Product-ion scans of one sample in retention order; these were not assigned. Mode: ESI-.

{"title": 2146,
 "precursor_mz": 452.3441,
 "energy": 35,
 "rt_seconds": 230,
 "mzs": [408.3557, 379.8968, 333.1286, 237.8718, 199.0611, 68.9450],
 "intensities": [1000, 743, 796, 766, 749, 708]}

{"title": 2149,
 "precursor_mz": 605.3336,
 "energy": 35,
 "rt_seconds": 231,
 "mzs": [542.5939, 528.3592, 303.7053, 253.8699, 231.7980, 188.0082, 167.8847, 158.9812, 158.9743, 146.9737, 115.9201, 100.9330, 86.9214],
 "intensities": [205, 195, 194, 201, 183, 178, 192, 227, 1000, 184, 685, 797, 180]}

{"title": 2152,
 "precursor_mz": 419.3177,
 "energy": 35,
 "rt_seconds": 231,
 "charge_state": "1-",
 "mzs": [375.2994, 375.2735, 358.9219, 357.2811, 330.7805, 288.1873, 249.9120, 148.9563, 134.1215, 122.8399, 111.0338, 89.0238],
 "intensities": [179, 301, 166, 431, 189, 170, 168, 232, 193, 260, 163, 1000]}

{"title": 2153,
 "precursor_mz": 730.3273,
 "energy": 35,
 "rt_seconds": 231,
 "mzs": [684.4354, 634.5809, 594.3878, 552.3387, 462.2881, 304.3227, 294.8256, 270.2580, 263.0291, 158.9757, 154.1897, 115.9208, 100.9337, 92.0728],
 "intensities": [958, 168, 484, 1000, 819, 170, 172, 171, 200, 534, 179, 283, 501, 177]}

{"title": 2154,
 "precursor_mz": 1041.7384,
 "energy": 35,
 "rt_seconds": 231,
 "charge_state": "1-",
 "mzs": [868.0074, 693.0684, 621.5679, 493.4513, 493.2460, 442.4172, 315.1737, 281.2475, 235.7834, 173.0931, 162.9286, 156.0789, 126.1378],
 "intensities": [899, 780, 817, 855, 1000, 787, 803, 925, 893, 727, 603, 604, 561]}

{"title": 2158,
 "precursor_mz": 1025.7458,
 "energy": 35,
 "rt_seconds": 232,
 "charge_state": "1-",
 "mzs": [281.2479, 180.0845, 141.9533, 123.0401],
 "intensities": [1000, 457, 306, 344]}

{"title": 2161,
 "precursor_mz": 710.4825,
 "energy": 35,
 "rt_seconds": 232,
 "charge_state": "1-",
 "mzs": [692.2339, 563.9126, 514.2735, 483.1763, 447.4905, 407.7588, 220.7755],
 "intensities": [1000, 849, 873, 833, 884, 778, 777]}

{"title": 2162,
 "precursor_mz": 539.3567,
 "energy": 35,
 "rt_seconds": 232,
 "mzs": [533.4178, 435.3981, 346.8990, 84.9364, 76.0534, 74.0247],
 "intensities": [1000, 952, 997, 753, 1000, 869]}

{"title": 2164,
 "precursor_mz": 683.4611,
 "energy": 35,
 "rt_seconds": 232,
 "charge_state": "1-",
 "mzs": [637.4149, 505.3184, 434.7841, 418.8913, 408.3076, 340.2835, 159.0952, 158.9741, 146.0558, 145.0535, 82.0546],
 "intensities": [512, 1000, 160, 174, 142, 137, 144, 186, 136, 132, 135]}

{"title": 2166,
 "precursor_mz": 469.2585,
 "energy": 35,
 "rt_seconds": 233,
 "mzs": [423.1214, 387.7980, 380.8518, 333.0727, 273.0364, 257.3199, 174.2268, 128.9175, 113.1252, 99.0403],
 "intensities": [1000, 406, 379, 847, 389, 496, 400, 370, 369, 376]}

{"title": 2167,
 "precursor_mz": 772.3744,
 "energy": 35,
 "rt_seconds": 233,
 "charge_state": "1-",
 "mzs": [726.4760, 698.0942, 594.3811, 534.0034, 483.6865, 462.2842, 336.0243, 158.9747, 131.0029, 115.9198, 104.9026, 104.0448, 100.9329],
 "intensities": [527, 318, 1000, 277, 275, 654, 238, 539, 156, 433, 128, 152, 353]}

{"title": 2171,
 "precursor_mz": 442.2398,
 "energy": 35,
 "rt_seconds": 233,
 "mzs": [206.2612, 187.9791, 97.9199, 79.9599],
 "intensities": [1000, 933, 833, 987]}

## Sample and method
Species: Homo sapiens
MS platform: Obitrap ID-X Tribrid
Study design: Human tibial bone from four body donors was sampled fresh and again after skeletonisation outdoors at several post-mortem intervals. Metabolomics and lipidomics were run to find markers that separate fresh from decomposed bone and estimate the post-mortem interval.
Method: HILIC, negative ESI, metabolomics
Material: tibial bone
Clinical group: deceased body donor
Decomposition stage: Fresh
Time: 2-10 days (fresh, pre-placement)
Project: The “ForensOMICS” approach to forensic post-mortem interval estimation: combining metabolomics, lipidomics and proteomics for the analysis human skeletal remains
